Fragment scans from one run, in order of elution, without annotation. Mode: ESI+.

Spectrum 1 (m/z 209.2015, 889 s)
mz,intensity
85.8849,2
99.0677,5
113.0917,4
121.1095,4
133.1108,3
135.1495,11
138.1663,5
139.0780,36
149.0769,66
151.1346,9
153.1122,12
163.1922,8
165.0607,8
165.9730,3
167.0868,54
173.0040,8
181.1568,3
182.1523,54
191.0581,100
192.2017,12
206.1609,4

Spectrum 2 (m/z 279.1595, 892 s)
mz,intensity
149.0237,100
279.1579,12

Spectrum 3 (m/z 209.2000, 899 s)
mz,intensity
113.0447,4
121.0690,3
135.1119,5
137.1502,3
139.1603,23
149.0828,48
151.1465,6
152.1891,21
153.0428,10
163.1123,10
167.0344,38
177.0047,3
181.1770,4
189.8992,2
191.1006,100

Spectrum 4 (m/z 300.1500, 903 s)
mz,intensity
124.1080,1
155.1977,1
197.0009,1
199.1508,1
200.1818,1
211.8831,1
223.1480,1
237.2091,1
240.2949,2
241.1795,1
242.2309,1
245.2070,1
254.2937,1
255.1139,1
258.1292,1
268.2814,1
282.1593,8
283.2198,17
300.1494,100

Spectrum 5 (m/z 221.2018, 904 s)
mz,intensity
109.0604,2
111.0665,10
113.0390,3
123.1134,3
125.0155,4
127.1098,2
133.0805,10
135.0923,5
147.0942,4
151.0735,9
161.0827,16
163.1255,22
164.9322,24
167.0525,3
175.2125,26
177.1259,12
179.1158,14
184.9882,4
189.0358,2
193.1436,17
203.1207,100
204.1007,24
205.1696,2

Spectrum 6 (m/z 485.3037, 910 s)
mz,intensity
123.0415,99
164.9199,62
181.0843,90
195.0997,58
197.0782,32
209.0797,52
220.2657,23
223.0940,49
239.0915,31
239.1263,37
244.1273,30
253.1439,42
256.2642,100
284.9023,27
293.1678,33
295.1524,59
329.1729,58
349.9595,22
353.1944,66
355.1804,39
397.1946,31
398.7231,28

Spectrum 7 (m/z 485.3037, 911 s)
mz,intensity
209.1700,16
239.0128,9
251.2960,10
253.2386,17
297.1754,12
311.1088,9
353.2089,23
355.2239,9
359.3441,25
379.1796,11
397.2784,25
399.9502,16
401.0725,16
403.0794,8
411.2304,14
424.3357,18
425.2057,64
426.1224,10
427.2737,25
439.2471,21
441.2395,15
442.1754,9
443.0907,10
449.1074,20
466.3236,11
467.3094,100
468.3101,32
476.1077,26

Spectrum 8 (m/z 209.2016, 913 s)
mz,intensity
100.1272,14
113.1211,4
121.0480,5
124.1667,5
135.1692,4
139.1110,26
149.0714,53
151.0491,11
152.1827,18
153.0788,10
163.0854,6
165.1540,3
166.9988,41
177.2197,5
182.1703,46
191.0757,100
192.2059,9

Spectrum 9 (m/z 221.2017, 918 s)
mz,intensity
109.1359,9
111.0603,3
113.1520,11
133.1766,2
147.1223,4
161.1386,21
162.0196,8
163.1489,17
164.1161,4
165.0454,9
175.1831,28
177.2104,9
185.0568,3
193.2082,5
203.1614,100
204.2011,18

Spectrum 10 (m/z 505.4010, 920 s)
mz,intensity
124.0279,6
188.9861,5
229.1820,7
239.0289,9
245.1807,5
281.2655,7
303.0941,9
311.1611,8
320.0020,10
351.1863,5
385.2545,5
388.2436,13
389.2368,13
391.3038,10
405.2121,5
421.1990,18
423.1766,6
428.8734,5
431.1347,13
445.3931,42
447.2133,21
448.0092,10
461.1892,7
469.2331,7
487.4425,25
488.2682,48
489.0750,8
497.0944,100

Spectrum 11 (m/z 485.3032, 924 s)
mz,intensity
195.0769,15
251.2096,9
267.2049,9
285.2706,9
297.2715,12
329.1414,10
339.1204,9
353.3074,21
355.1833,17
359.3237,20
365.3074,13
369.2196,12
397.2278,34
400.2471,10
401.0490,13
411.3138,26
413.3204,11
425.2351,59
426.1892,10
427.1861,35
429.2942,13
441.2621,21
443.3240,15
450.2135,9
467.2818,100
468.3916,33
475.9214,8
477.0087,15

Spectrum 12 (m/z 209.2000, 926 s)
mz,intensity
123.1393,3
124.0541,10
133.1635,2
135.1133,4
139.1725,18
149.0882,51
151.1615,5
152.1252,19
163.1460,4
167.1414,32
191.0943,100
192.0713,9

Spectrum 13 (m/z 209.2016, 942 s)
mz,intensity
109.1089,3
121.1467,6
124.1492,8
135.1372,7
139.1044,21
149.0406,53
151.1432,7
152.1159,23
153.2023,9
163.1575,13
166.9948,36
177.1933,3
181.0197,5
189.8733,3
191.0579,100
192.1924,11

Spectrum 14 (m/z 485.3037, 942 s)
mz,intensity
123.0420,34
137.0971,18
144.8291,16
152.1130,16
155.0850,14
156.9824,15
164.9216,46
180.8625,17
181.0842,27
195.0998,30
209.0793,23
223.0954,27
229.0440,14
239.1267,26
283.0237,14
295.1570,18
329.1735,74
330.1767,100
343.1898,57
343.8335,14
344.1930,77
353.1929,44
425.1794,23

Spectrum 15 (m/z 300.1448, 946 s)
mz,intensity
137.1119,3
159.1386,3
165.1428,5
168.1720,4
194.1196,3
210.0573,4
215.0908,6
239.8933,11
241.1439,18
254.2256,6
258.0850,3
264.1239,4
265.2012,4
281.2790,4
282.2126,29
283.1809,100

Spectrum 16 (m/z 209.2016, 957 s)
mz,intensity
109.0866,3
111.1100,2
121.1258,7
124.1395,9
135.0836,10
138.1237,3
139.1105,34
149.0331,51
151.0807,6
152.1624,23
153.1807,13
163.1677,10
166.1558,6
167.1067,43
181.1944,5
182.2164,50
191.1344,100
192.1276,11

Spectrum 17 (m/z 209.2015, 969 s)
mz,intensity
100.1284,12
113.1301,4
121.1121,4
124.1413,3
135.1386,5
139.1176,27
140.1490,2
149.0485,58
151.0867,10
152.1636,16
163.2035,12
167.1153,40
181.1332,6
191.0474,100

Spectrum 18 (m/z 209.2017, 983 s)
mz,intensity
109.0142,2
121.1512,6
133.1181,4
135.1540,4
137.9289,4
139.0974,31
148.9964,57
151.1461,11
152.1804,28
153.1461,16
167.2042,40
168.0924,5
177.1668,5
182.1836,46
191.0788,100
192.0929,13

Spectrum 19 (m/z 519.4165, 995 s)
mz,intensity
181.0972,8
255.2841,13
343.1862,11
361.1889,9
371.3315,9
387.3126,10
399.2888,17
401.2999,11
431.2816,19
432.3043,11
433.9749,17
435.1328,25
445.1955,12
457.3833,15
458.5441,13
459.2097,45
460.2319,21
461.2622,51
475.1848,21
476.3387,12
483.0804,19
484.3175,20
487.2780,9
501.3521,100
502.3019,27
505.2843,11
510.3687,18
513.6510,18

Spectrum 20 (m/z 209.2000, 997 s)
mz,intensity
100.1287,9
109.1494,2
113.0490,5
124.1328,6
133.1714,4
139.1128,26
149.0239,58
151.1299,11
152.1764,24
153.1541,10
165.1698,3
167.1252,44
173.1884,5
182.2108,48
191.0699,100
192.2330,13
206.1792,4

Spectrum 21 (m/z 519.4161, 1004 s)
mz,intensity
267.0683,6
313.2413,4
329.2177,6
331.2407,4
361.3608,4
370.3306,4
371.2722,6
387.2366,5
389.2708,5
403.1945,8
413.4149,4
431.3051,9
433.8495,7
435.0855,16
443.2973,7
445.1674,4
457.2614,4
459.1773,22
460.0867,8
461.2789,29
478.5162,4
483.2653,4
484.1969,12
485.2597,4
501.4872,44
502.3121,13
510.9043,8
519.4125,100

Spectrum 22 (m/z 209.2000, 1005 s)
mz,intensity
113.0932,7
121.1171,3
124.1091,14
139.0969,39
140.1222,2
149.1048,66
151.1043,11
163.1754,15
165.1880,5
167.1230,48
173.1628,3
177.1558,4
181.2065,3
191.0228,100
192.2054,19

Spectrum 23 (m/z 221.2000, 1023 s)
mz,intensity
127.1228,3
133.1302,9
136.1397,5
155.1790,3
161.2046,12
162.0243,7
163.1244,23
164.1143,3
165.1170,16
175.1794,26
177.1411,7
179.1408,30
180.0787,3
185.1032,4
189.1146,7
192.0945,4
193.0968,8
203.1654,100
204.1094,20

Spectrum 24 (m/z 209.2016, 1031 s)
mz,intensity
121.1412,3
123.1213,2
135.1571,6
139.1353,32
140.1609,4
149.0072,62
151.1013,9
152.1357,26
153.1562,15
163.1863,6
167.0804,41
168.1125,4
173.2100,4
177.1479,2
181.1269,4
191.0971,100

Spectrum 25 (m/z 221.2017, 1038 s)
mz,intensity
111.1350,8
113.0858,12
123.0171,7
124.0732,4
133.1032,7
147.0795,4
150.1668,4
161.1262,16
161.9082,10
163.1584,13
164.1920,8
165.1529,16
170.9589,3
173.1338,5
175.0924,33
176.9059,7
178.1357,6
179.1566,49
185.2065,6
189.2088,5
193.1288,15
203.1170,100
204.0672,30

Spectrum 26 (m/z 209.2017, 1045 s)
mz,intensity
113.1048,3
121.1158,8
135.1741,8
139.0206,40
140.1669,4
149.0228,61
151.0902,14
152.1959,34
153.1406,16
166.9867,46
177.1735,4
182.1813,57
191.1335,100
192.2298,19

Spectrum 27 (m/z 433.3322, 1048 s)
mz,intensity
85.0781,34
127.1014,60
141.1032,68
149.0111,18
167.0327,3
275.0732,84
275.7711,2
289.0369,100
293.1870,18
307.1170,19
313.1494,2
320.9171,9
323.0065,7
345.2314,4
359.2181,3
373.1488,6
375.1100,3
387.3105,2
389.0952,3
397.2121,2
414.7476,3
416.3098,17
424.8970,2

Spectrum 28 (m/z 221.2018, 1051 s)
mz,intensity
107.1476,2
111.0778,12
121.0598,3
123.1201,8
125.1385,3
135.0843,5
136.1792,4
137.1729,2
147.1596,5
149.1746,13
151.1166,8
161.0952,20
162.0487,7
163.1060,17
165.1446,6
172.2027,2
175.1698,28
177.1903,6
179.1181,23
193.1894,15
203.1636,100
204.1467,23
206.2299,3

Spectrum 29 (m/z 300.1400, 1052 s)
mz,intensity
154.1053,5
168.1407,5
170.0525,4
201.0544,5
214.0049,3
215.0568,4
240.1871,9
241.0887,10
243.0810,4
245.1257,4
255.1530,5
256.1410,5
257.2873,6
258.1657,8
264.2470,4
265.3286,7
282.2216,50
283.1609,100

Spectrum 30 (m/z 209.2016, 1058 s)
mz,intensity
83.1200,4
109.0936,3
113.0537,6
124.1077,10
134.9846,3
138.1433,6
139.0669,32
148.9993,56
150.0273,2
151.0736,15
152.1978,22
153.1738,18
163.1584,10
165.2060,2
167.0742,47
167.9994,3
173.1842,4
177.1015,4
181.1184,3
182.1840,55
183.0437,3
191.0873,100
192.1954,15

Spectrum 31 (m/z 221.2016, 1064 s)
mz,intensity
97.0663,1
109.0653,3
119.0652,2
123.1206,4
125.1502,7
133.0678,5
143.1340,1
159.1242,2
161.1866,6
162.1183,3
163.1160,12
164.1557,1
165.1436,6
175.1896,14
177.1698,6
177.7913,1
179.1399,12
193.1624,10
203.2419,46
204.2247,10
221.1980,100

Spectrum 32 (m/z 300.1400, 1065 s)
mz,intensity
168.1126,5
239.0988,7
240.2028,7
241.1395,7
242.1094,7
254.3024,9
282.2174,41
283.1118,100
283.8259,7

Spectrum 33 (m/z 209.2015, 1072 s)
mz,intensity
113.0789,6
121.1416,3
123.0763,3
124.1056,9
126.1115,2
133.0756,3
135.1227,4
135.9633,2
139.0646,38
148.9966,64
151.1056,11
152.1311,32
153.1266,13
163.1330,9
167.1527,42
173.2054,4
177.1007,3
181.1808,6
182.1873,56
191.1375,100
192.1497,22

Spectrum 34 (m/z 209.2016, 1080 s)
mz,intensity
100.1266,15
109.1225,2
111.1362,3
121.1439,2
123.1287,3
125.1042,3
135.1067,3
139.1404,34
149.0820,68
151.1770,9
152.1721,35
165.0558,2
167.0664,48
168.1119,4
173.1482,6
177.0246,3
182.1797,53
191.0851,100
192.2016,20

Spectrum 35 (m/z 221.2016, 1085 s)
mz,intensity
68.9675,1
95.1125,2
113.0900,5
119.1215,1
121.0639,3
123.1278,2
125.1193,3
135.0116,2
137.1666,1
161.2100,15
162.0720,2
163.1419,8
177.1170,3
178.9874,16
201.1559,1
203.1322,48
204.2450,8
221.1979,100

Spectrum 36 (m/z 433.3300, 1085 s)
mz,intensity
94.8650,4
98.9842,57
114.0100,4
120.0631,4
120.9476,4
131.8521,4
133.0865,6
149.0238,100
156.1443,4
160.8662,5
175.8042,4
208.9540,11
210.9500,13
214.8626,4
312.3839,6
322.1202,4
341.1811,5
351.1386,4
373.1582,5

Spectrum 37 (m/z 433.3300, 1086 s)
mz,intensity
85.0987,43
99.0455,24
127.0781,77
141.0646,77
149.0292,23
167.1732,2
209.0172,2
211.0110,5
261.2249,2
275.0704,94
287.2937,4
289.0659,100
293.1144,20
307.2183,30
320.9093,12
323.0034,7
345.2798,4
348.1006,3
349.0262,2
351.1674,2
361.0019,2
373.1224,13
375.2463,5
397.1850,4
415.2581,18
416.2585,23

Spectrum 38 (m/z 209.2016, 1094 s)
mz,intensity
100.0623,18
113.1428,4
121.1421,3
124.0482,13
135.1646,4
138.1214,3
140.1489,3
148.9954,54
151.1839,8
152.1936,32
153.1967,9
163.1134,8
166.1795,6
167.0798,45
168.1333,3
173.1659,3
177.1522,4
181.0818,5
182.2184,60
191.0642,100

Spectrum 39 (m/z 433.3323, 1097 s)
mz,intensity
85.1060,47
123.0787,2
127.0563,71
141.0519,92
148.9977,18
166.9362,3
209.0086,3
211.1367,2
275.0564,98
289.0675,100
293.2115,21
307.2163,28
319.0491,3
320.9404,13
322.8267,8
329.1583,3
345.2138,4
347.9934,2
359.2206,3
373.1832,13
375.1501,5
387.3030,4
397.1449,5
415.2419,22
416.2059,19

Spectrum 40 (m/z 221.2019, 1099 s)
mz,intensity
110.9839,4
113.1448,4
123.1614,7
125.0015,6
137.1352,5
143.0681,2
161.1273,31
162.1374,7
163.1684,14
165.0938,7
173.0612,3
175.1559,22
177.2021,6
189.2211,3
193.2208,22
203.1433,100
204.1788,22

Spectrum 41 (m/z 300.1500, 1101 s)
mz,intensity
212.0806,6
240.2426,17
241.0117,10
254.0704,9
255.1980,9
259.0915,6
264.1670,9
282.1400,45
283.1752,100

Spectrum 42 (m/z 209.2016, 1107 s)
mz,intensity
125.1155,3
135.1650,4
147.0152,5
149.0416,62
151.1537,11
163.1585,6
167.0512,40
167.8262,2
173.1631,3
177.1907,2
181.1005,5
182.2305,59
191.0274,100
192.2012,29
209.2048,71

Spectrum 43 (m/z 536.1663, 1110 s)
mz,intensity
147.0661,16
149.0452,45
167.0558,4
221.0850,13
223.0643,10
225.0435,3
239.0957,4
281.0519,100
299.0624,60
326.9667,13
341.0187,16
344.9772,15
355.0705,3
359.0294,9
415.0378,48
503.1079,3

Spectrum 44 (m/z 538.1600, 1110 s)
mz,intensity
147.0660,24
149.0453,71
150.0442,8
151.0419,21
167.0559,8
221.0847,14
223.0661,13
225.0580,5
281.0519,90
282.0525,41
283.0492,100
299.0623,51
300.0629,26
301.0599,66
326.9653,6
327.9672,5
328.9638,18
341.0186,8
342.0191,6
343.0163,19
344.9767,9
345.9787,6
346.9748,19
361.0271,14
415.0374,11
416.0389,14
417.0357,85
505.1101,7

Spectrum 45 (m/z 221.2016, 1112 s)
mz,intensity
113.0404,10
118.9360,2
121.0348,3
123.0996,8
136.1692,2
149.9625,3
151.1224,5
152.8692,4
157.1567,3
161.0927,23
163.1665,25
165.1246,10
175.1864,24
179.1075,20
181.1017,2
185.0356,6
189.2313,2
203.1587,100
204.1301,29
205.0142,3

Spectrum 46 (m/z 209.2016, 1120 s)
mz,intensity
83.1133,2
100.1178,12
116.8608,2
135.1688,5
149.1060,46
151.0787,6
152.1769,32
153.1657,13
163.2056,6
167.0599,34
168.0598,2
181.2131,6
191.0971,100
192.1936,17

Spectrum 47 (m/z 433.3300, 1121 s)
mz,intensity
85.0607,51
99.0990,16
127.1229,69
141.0914,86
149.0111,19
167.1254,2
210.9988,3
273.3325,3
275.0565,100
287.2879,3
289.0686,88
293.1188,24
307.1364,31
319.1410,4
320.9361,15
322.7993,8
345.0858,3
348.3171,3
355.2695,2
373.1768,9
375.1708,6
389.1996,2
397.2065,3
398.1127,3
415.2393,24
416.2202,23
424.1505,2

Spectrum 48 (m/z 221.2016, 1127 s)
mz,intensity
111.1514,3
123.1221,4
133.0037,7
137.1771,8
160.1751,3
161.1982,27
162.0767,4
163.1295,24
165.1464,13
173.2095,3
178.0734,4
179.1842,15
191.1195,5
193.2143,17
203.1838,100
204.2318,27

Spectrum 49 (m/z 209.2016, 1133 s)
mz,intensity
113.1313,7
121.1526,4
123.0415,2
135.0454,5
138.1419,2
139.1149,24
149.1151,52
152.1364,35
153.1250,13
163.0948,5
166.1854,6
167.0880,36
181.1808,5
182.2061,55
191.0985,100
192.1641,18

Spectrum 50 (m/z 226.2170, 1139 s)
mz,intensity
99.0084,2
123.1434,22
127.1061,8
154.1792,5
155.2002,2
166.1422,100
167.1652,68
169.1510,10
170.1441,3
184.1254,9
190.1696,2
198.1581,2
208.1828,54

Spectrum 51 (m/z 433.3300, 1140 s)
mz,intensity
85.0994,49
99.0794,25
127.0938,67
141.1003,82
149.0493,19
167.1263,4
209.0348,4
275.1107,95
283.3358,2
287.9249,5
289.1748,100
293.2185,31
307.2730,19
318.9953,5
320.9431,12
323.0163,9
345.3627,3
373.2345,8
374.0457,2
375.1451,7
387.2713,2
389.3249,4
397.2821,5
415.3271,18
416.2487,24
424.7591,2

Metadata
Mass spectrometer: LTQ Velos ETD
Run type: blank
Method: LC-MS/MS lipidomics, positive mode
Project: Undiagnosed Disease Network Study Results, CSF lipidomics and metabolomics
